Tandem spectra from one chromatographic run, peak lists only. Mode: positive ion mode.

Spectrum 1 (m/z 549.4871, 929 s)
237.1956	11
251.1404	15
299.1932	34
341.1758	9
413.3471	10
425.2456	13
481.2924	100
530.6545	9
531.4350	49
549.4923	51

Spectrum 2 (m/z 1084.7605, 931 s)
592.4780	6
643.4637	47
661.4473	100
675.5653	4
919.7922	4
1066.9250	22

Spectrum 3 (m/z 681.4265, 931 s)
569.3506	17
625.3883	100
647.4765	12
662.6602	5
663.6115	14

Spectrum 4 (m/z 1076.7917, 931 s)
609.4005	21
627.4521	100
1058.7974	30
1059.5276	5

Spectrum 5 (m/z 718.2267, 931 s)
164.0925	50
237.0791	63
341.0167	34
343.0156	41
355.0687	96
356.0701	49
357.0666	100
431.0878	35
663.6125	37
681.6208	52

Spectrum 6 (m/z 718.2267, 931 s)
429.1173	35
430.1418	29
431.1256	69
445.2253	18
447.1563	35
669.0850	100
681.6887	22
683.1700	77
699.6785	64
700.6693	42

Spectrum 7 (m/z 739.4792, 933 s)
680.5571	5
681.6993	28
693.5342	14
694.7147	8
702.6709	7
703.6746	16
707.5802	5
720.6770	59
721.6556	100
722.5353	5

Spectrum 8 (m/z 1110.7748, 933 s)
592.3336	6
625.4467	6
643.4027	50
657.4888	5
661.3766	100
675.4935	7
945.7747	5
1052.9097	4
1092.8196	28

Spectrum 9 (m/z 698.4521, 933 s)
649.7213	5
661.7018	5
662.6996	20
679.6827	34
680.6965	100
681.5287	50

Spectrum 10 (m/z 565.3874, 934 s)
221.0807	83
291.1584	53
293.1380	61
305.1383	28
307.1539	24
373.2005	26
441.2628	100
497.3254	35
509.3254	45
565.3910	53

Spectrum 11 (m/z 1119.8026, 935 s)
1051.8710	10
1083.7382	19
1101.8379	100

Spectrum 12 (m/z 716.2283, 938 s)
184.0730	81
223.0631	12
237.0788	53
266.9989	14
281.0504	24
285.0090	15
341.0172	51
355.0693	100
359.0277	23
429.0872	15

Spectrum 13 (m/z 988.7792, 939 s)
111.0439	1
115.0752	1
143.0703	3
988.7776	100

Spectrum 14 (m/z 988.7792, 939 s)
970.9573	100

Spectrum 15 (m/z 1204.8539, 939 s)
702.4903	12
740.7183	21
758.7341	18
772.8630	12
808.7675	14
968.9149	15
1136.8835	11
1146.7366	11
1169.0767	21
1186.9258	100

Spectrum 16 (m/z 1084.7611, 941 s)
592.4529	7
643.4399	44
647.5468	8
661.4712	100
919.9118	4
1066.8406	32

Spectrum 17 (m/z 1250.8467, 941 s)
827.5803	9
837.4695	10
994.6925	7
1102.7587	7
1164.0281	13
1164.9916	16
1214.6373	11
1218.9512	14
1232.8567	100
1234.0392	11

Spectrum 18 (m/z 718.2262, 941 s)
429.1350	16
430.1613	16
431.0643	39
447.1339	15
669.1018	42
681.6249	21
682.6081	15
683.3932	30
699.6106	100
700.6014	77

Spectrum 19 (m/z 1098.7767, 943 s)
643.4852	18
661.4431	100
671.5314	26
675.5018	6
689.4940	42
933.9171	7
985.7759	4
1080.8849	38

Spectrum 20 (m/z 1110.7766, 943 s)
592.4432	5
643.4301	44
661.4236	100
679.4904	4
1092.8451	29

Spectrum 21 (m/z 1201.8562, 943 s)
907.3314	15
923.5258	12
1084.0126	8
1084.8391	27
1085.6633	8
1143.8566	9
1166.0734	14
1169.9552	9
1183.9056	100
1184.9635	9

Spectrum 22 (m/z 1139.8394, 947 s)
625.6160	14
643.4158	37
644.4765	51
661.5317	38
662.4514	29
994.7154	15
1070.7831	12
1075.8279	13
1104.0321	14
1121.9680	100

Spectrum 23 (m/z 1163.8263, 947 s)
440.4197	14
548.8359	14
1017.9941	13
1094.8979	17
1095.8181	15
1103.8745	32
1117.8521	19
1128.0657	15
1132.1611	21
1145.8743	100

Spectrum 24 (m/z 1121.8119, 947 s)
928.9026	11
956.8299	17
974.8660	20
976.6616	33
1063.9717	63
1085.9437	33
1089.9242	12
1103.8878	100

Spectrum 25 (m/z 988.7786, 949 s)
111.0437	1
115.0749	1
143.0700	2
988.7764	100

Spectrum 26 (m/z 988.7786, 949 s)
970.9229	100

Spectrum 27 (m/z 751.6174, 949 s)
605.7021	11
629.6985	21
647.6647	100
665.6712	42
691.7122	4
709.7301	49
733.0910	8
733.7215	38

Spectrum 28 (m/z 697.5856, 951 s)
250.1416	9
498.4476	7
566.5134	13
592.4997	5
630.6801	12
648.6104	100
661.6387	10
678.6731	18
679.6545	58
680.6018	11

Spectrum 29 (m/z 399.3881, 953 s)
204.1710	60
244.1774	85
245.1926	66
258.2166	83
259.1794	59
288.3150	63
289.3524	51
316.2946	54
343.2416	93
381.3424	100

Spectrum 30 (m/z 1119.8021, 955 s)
693.5522	7
841.6777	7
1043.6903	7
1076.9596	8
1084.0310	10
1087.7371	7
1091.4415	8
1101.7856	100

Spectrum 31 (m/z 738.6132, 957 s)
680.6234	8
702.6389	11
703.6796	5
719.6566	29
720.6866	100
721.6102	13

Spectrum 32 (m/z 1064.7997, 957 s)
609.5620	16
614.5082	4
627.4571	100
629.3892	4
641.4573	8
928.7861	7
933.8793	4
1028.8654	4
1046.8726	71
1047.8981	8

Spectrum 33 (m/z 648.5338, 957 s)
250.1563	15
470.3753	8
478.3667	7
498.4320	8
507.4810	35
524.4747	7
538.5273	7
592.4621	38
606.6107	16
630.6130	100

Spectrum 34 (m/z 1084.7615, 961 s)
625.5219	5
643.4605	44
661.4866	100
1067.0012	21

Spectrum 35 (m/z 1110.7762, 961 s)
268.1992	30
272.9369	29
450.3870	32
461.2741	29
519.4156	61
548.5713	33
604.5075	100
632.5024	42
643.3813	81
997.6649	28

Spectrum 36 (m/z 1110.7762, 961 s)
592.4263	4
625.4440	5
643.4692	49
661.4369	100
1092.8843	20

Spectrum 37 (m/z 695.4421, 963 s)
583.3927	7
621.4510	8
639.4478	52
647.4960	100
677.5670	14

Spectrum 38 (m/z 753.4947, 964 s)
514.4293	10
648.5999	10
649.7491	10
707.6573	24
708.6520	49
717.7100	14
721.5334	10
734.7314	61
735.6363	100
736.7098	15

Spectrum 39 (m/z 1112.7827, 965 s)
626.4784	5
643.4694	19
644.4581	44
645.4678	32
661.4566	47
662.4553	100
663.4427	67
947.8649	6
1094.9209	55
1112.7804	21

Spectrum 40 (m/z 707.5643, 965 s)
231.1632	16
344.2645	10
477.5007	13
576.5135	14
594.5270	100
608.5409	46
633.6436	13
647.6281	10
665.6942	12
689.6641	32

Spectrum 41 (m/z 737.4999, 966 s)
411.4215	5
596.5685	5
623.5991	5
679.5576	7
691.6718	5
700.7270	5
701.7044	13
718.7338	37
719.6207	100
720.5701	7

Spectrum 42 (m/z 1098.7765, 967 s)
592.4562	6
625.5300	4
643.4761	36
657.5577	30
661.4729	100
675.4874	52
933.8282	5
1080.8632	41

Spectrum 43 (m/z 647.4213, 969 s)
535.3936	10
591.3987	100
628.6387	6
629.5460	19

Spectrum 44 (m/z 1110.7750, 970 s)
592.4271	7
625.4329	7
643.4829	58
647.4482	7
661.4675	100
1052.9813	13
1092.8862	23

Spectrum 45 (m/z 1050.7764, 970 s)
558.3963	6
609.4589	43
627.4696	100
919.8607	7
1032.8573	28

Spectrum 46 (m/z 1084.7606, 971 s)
592.4691	7
625.5056	4
629.3882	25
643.4542	51
647.5282	50
661.4274	100
919.8134	5
1048.8590	4
1066.8320	39

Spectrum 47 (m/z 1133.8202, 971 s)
1097.9994	14
1115.9417	100

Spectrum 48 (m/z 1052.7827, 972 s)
559.4678	6
609.5132	20
610.4618	38
611.4656	26
627.5067	50
628.5056	100
629.4797	69
921.9262	6
1034.8752	45

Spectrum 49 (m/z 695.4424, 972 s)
367.4159	4
583.4207	12
621.4818	9
639.4300	97
647.5034	100
676.8459	11
677.6664	27

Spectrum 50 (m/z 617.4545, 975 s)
409.3122	10
425.2975	8
481.3646	13
493.3802	12
533.4839	4
549.4067	100
599.5485	20

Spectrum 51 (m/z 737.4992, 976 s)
227.0859	15
255.1688	21
556.5695	7
582.5543	87
595.4973	24
596.5193	41
701.5911	11
718.6396	46
719.6099	100
720.6953	9

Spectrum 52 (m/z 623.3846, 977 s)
511.3164	12
567.3848	100
605.5769	10

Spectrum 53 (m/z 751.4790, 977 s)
589.7222	5
647.4924	30
704.8534	9
705.5415	100
732.6720	10
733.6476	35

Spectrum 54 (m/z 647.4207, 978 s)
379.3660	4
423.2050	11
479.2960	42
535.3632	55
536.3554	7
591.4598	100
605.7337	7
628.6332	12
629.5931	51

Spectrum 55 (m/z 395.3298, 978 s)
95.0851	4
109.1009	4
145.1010	4
159.1165	6
269.1896	3
269.2257	4
293.2256	5
311.2365	11
377.3197	17
395.3329	100

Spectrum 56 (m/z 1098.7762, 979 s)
643.3577	36
647.4275	12
657.4386	18
661.4007	100
675.4459	36
933.7104	5
985.8089	7
1054.7549	7
1063.0306	6
1080.8768	53

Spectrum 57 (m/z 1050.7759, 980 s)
558.4682	5
591.4248	5
609.4148	41
627.4321	100
628.0950	4
901.8941	4
919.7797	8
1032.8479	32

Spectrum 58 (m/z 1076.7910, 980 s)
201.1228	28
296.1960	39
397.2434	34
422.4000	35
496.3108	31
519.4139	71
591.3846	41
604.5035	56
609.3954	100
627.4045	28

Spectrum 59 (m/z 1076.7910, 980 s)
558.5272	5
609.4703	46
627.5339	100
945.9058	6
1058.9082	27

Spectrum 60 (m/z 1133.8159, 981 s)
987.0479	9
1065.9778	9
1071.2611	6
1089.9344	15
1097.7056	16
1116.0278	100

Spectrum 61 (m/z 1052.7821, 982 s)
558.4973	4
559.4856	6
609.4693	20
610.5140	36
611.4966	28
627.5276	45
628.5074	100
629.5016	72
921.7245	6
1034.8905	55

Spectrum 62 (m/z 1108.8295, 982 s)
627.4981	23
1050.8608	100

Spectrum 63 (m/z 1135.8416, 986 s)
627.4519	15
628.4718	16
1077.2449	22
1077.9196	100
1117.8992	4

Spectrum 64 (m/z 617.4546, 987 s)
353.3218	5
493.3797	8
533.4396	6
549.4137	100
599.4696	26

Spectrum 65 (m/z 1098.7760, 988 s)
592.5523	4
625.4938	5
643.4852	41
657.5134	6
661.4877	100
675.4800	11
933.8563	5
1080.9323	25

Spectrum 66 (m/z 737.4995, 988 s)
380.3818	9
439.4076	7
582.5993	47
595.5861	7
596.5915	17
679.5405	23
701.6479	16
718.6935	41
719.6641	100
720.5905	9

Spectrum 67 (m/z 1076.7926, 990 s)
558.5252	4
591.4706	4
609.4789	41
627.4628	100
945.7806	6
1058.9163	26

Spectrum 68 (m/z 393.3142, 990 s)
199.0386	7
211.0623	7
251.1360	7
267.1314	34
268.1329	100
269.1521	31
283.1796	9
309.1984	12
335.2146	24
375.3200	22

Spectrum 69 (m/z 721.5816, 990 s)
245.1793	12
358.2833	8
477.4744	9
590.5354	16
607.9119	11
608.5952	100
693.6790	4
703.6902	11

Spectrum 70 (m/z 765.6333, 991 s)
376.3930	13
435.4301	10
436.4142	26
439.4247	8
481.4355	7
605.5607	100
623.5711	22
723.6238	25
765.6341	11

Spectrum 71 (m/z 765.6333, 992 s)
605.6763	10
629.6373	21
647.6558	100
665.6353	63
705.7515	4
723.7005	42
747.5916	46

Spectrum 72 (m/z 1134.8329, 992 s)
627.4460	23
1076.8739	100
1116.8606	8

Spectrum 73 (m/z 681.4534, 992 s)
354.3357	11
381.3837	12
494.2537	16
495.2561	22
550.3154	46
551.3182	100
606.3784	21
607.3809	94
645.6306	9
663.4420	28

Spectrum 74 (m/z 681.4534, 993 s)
607.4810	6
625.4449	5
662.5399	38
663.5520	100

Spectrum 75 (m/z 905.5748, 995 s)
567.2593	51
626.2719	47
627.2803	100
905.5754	56

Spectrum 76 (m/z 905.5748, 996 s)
567.3826	26
626.5298	14
627.3686	100
628.3760	6

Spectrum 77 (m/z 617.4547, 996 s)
409.3127	10
425.3158	8
481.3658	11
493.3648	13
533.4650	4
549.4294	100
599.5018	28

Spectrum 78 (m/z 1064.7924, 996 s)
609.4649	27
623.5865	23
627.4688	100
641.5144	69
804.6823	5
933.7594	7
996.6920	8
1006.9708	6
1046.8566	77
1047.8312	10

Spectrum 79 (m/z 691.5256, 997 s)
261.2079	15
279.2055	45
469.3061	23
537.5840	24
603.3751	23
617.5120	45
631.6152	13
659.4482	73
672.7362	34
673.6089	100

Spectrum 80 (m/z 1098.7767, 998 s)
592.5007	4
606.4144	6
625.3361	7
643.4573	46
647.4509	5
657.4453	46
661.4043	100
675.4113	90
933.8260	6
1080.8602	39

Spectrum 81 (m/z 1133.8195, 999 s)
1073.9675	9
1089.9918	10
1097.9666	20
1101.7693	10
1115.9082	100

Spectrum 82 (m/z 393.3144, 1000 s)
199.1629	10
211.1777	7
267.1480	30
268.1292	100
269.1512	35
283.1908	9
309.2849	14
323.2324	7
335.2458	26
375.3459	29

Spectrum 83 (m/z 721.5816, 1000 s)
245.1581	14
358.2600	8
477.4604	9
590.5533	13
608.5120	100
619.5766	6
693.5761	4
703.6725	19

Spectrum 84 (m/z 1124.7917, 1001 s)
625.4869	5
639.4352	5
643.4073	47
657.4399	38
661.4200	100
675.4263	87
676.1338	5
959.9003	7
1066.8096	8
1106.9231	43

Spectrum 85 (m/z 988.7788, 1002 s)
970.9861	100

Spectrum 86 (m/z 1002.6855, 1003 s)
278.0854	14
856.6232	22
934.7761	9
944.6543	9
966.8284	21
967.8391	8
970.8295	12
983.9861	41
984.8267	100
985.7556	22

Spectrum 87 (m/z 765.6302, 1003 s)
376.3928	22
435.4299	14
436.4141	40
439.4247	14
605.5608	100
619.5756	72
623.5714	22
637.5869	13
723.6233	37
765.6385	19

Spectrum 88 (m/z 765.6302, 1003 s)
629.6475	18
643.6743	11
647.6586	75
661.6487	61
665.6860	50
679.6328	26
705.7496	19
723.7164	60
746.9102	15
747.7283	100

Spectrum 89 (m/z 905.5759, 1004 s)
567.2595	50
626.2720	46
627.2805	100
905.5751	43

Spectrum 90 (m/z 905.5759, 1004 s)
567.3787	25
626.3734	11
627.3782	100
887.7734	6

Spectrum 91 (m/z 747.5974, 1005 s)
245.1232	9
358.2451	7
503.4460	10
616.5626	14
634.4875	100
729.6556	14

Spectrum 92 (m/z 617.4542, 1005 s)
291.1218	5
409.2721	12
425.2993	8
481.3159	12
493.3259	14
549.3823	100
599.4716	40

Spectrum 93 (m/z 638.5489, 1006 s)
132.0286	100
582.4858	5
619.7941	5
620.6270	30
621.6315	5

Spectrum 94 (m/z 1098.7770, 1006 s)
592.5023	5
625.4023	5
629.4200	4
643.4356	42
647.4581	10
657.5196	7
661.4236	100
675.3718	19
933.7503	5
1080.8910	33

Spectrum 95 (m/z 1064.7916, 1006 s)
558.4465	6
591.4039	6
609.4552	42
623.4517	17
627.4672	100
641.4650	42
915.7869	4
933.7747	10
1046.8167	42

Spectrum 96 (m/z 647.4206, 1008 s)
479.2337	7
535.2963	55
591.3592	100
647.4213	80

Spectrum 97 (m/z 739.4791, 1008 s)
381.3701	8
583.5663	17
584.5132	11
647.4521	9
681.6998	46
702.6078	7
703.6707	17
720.6718	64
721.6323	100
722.6394	9

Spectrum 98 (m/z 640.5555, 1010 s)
132.0064	75
133.0981	35
134.0296	9
324.3190	9
580.3469	5
604.6910	8
612.4267	8
621.6578	10
622.6130	100
623.5413	5

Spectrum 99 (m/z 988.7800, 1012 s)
970.9631	100

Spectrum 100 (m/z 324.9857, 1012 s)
203.1920	11
239.2008	9
251.1961	7
271.1208	6
289.2867	28
290.2198	7
293.1090	7
306.2285	26
307.2388	100
308.9118	6

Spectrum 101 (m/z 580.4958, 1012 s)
120.9951	21
139.0058	100
157.0163	59
281.2475	9
324.2895	12
562.5066	7
562.5756	6

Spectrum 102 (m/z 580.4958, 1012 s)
353.2436	12
561.4755	6
562.7399	31
563.4949	100

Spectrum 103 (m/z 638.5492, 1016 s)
132.0110	100
619.8267	4
620.6531	22

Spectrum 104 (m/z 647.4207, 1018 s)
479.2335	8
535.2961	59
591.3589	100
647.4210	81

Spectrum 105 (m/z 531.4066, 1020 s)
111.1285	7
273.1487	38
291.1447	28
345.2023	100
512.8016	10
513.4694	43

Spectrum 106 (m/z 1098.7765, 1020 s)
615.4586	53
625.3416	8
629.4037	6
633.4753	71
643.4898	45
647.3835	11
661.5333	100
933.8886	9
1080.3070	6
1080.9508	59

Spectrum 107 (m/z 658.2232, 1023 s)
163.0602	7
237.0787	100
238.0794	31
239.0756	42
311.0980	5
313.0946	4

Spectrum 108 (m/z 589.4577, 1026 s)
179.0951	15
251.2108	11
265.2705	19
277.1839	42
375.2597	25
385.2465	22
531.3641	16
553.5549	10
570.5706	35
571.5887	100

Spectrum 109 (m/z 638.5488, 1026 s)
132.0305	47
582.2759	11
602.6155	7
603.5990	4
606.6255	9
619.6898	24
620.6252	100
621.4905	13

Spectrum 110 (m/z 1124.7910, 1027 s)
296.1966	6
436.4142	7
515.4299	6
533.4312	12
618.5179	12
625.3636	6
639.3720	5
643.3817	9
769.4739	6
1124.7881	100

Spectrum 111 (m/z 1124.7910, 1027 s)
592.3993	6
625.4299	5
643.4339	49
661.4359	100
675.4712	10
1106.8433	25

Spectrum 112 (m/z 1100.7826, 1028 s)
643.4327	19
644.4248	55
645.4330	33
661.4568	50
662.4269	100
663.4241	92
1032.7656	7
1040.8519	6
1064.8651	5
1082.8123	83

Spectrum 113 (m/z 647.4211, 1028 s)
191.1428	11
479.2337	22
535.2963	98
591.3593	100
605.5609	12
647.4217	69

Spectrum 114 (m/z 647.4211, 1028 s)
535.4214	11
591.4380	100
605.6673	6
628.7496	5
629.6034	13

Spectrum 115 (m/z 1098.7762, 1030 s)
625.4385	5
643.4314	46
661.4637	100
1080.8717	22

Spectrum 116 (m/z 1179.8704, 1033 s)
901.5667	12
1034.8079	13
1103.8779	17
1111.9186	23
1121.8862	17
1144.0536	21
1147.9215	17
1151.9485	10
1161.8386	100
1162.5984	17

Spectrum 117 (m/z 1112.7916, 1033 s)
592.4961	5
625.5348	7
643.4609	45
657.5168	15
661.4688	100
675.4708	29
766.8386	5
929.8057	4
947.8563	5
1094.9220	39

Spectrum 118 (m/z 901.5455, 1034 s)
563.2858	16
607.3414	4
623.2681	100
883.6995	11

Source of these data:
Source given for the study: soil microbial community
Instrument: LTQ Orbitrap Velos Pro
Treatment: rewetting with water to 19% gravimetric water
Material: arid grassland soil
Method: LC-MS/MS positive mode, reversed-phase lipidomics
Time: 180 min after wet-up
Project: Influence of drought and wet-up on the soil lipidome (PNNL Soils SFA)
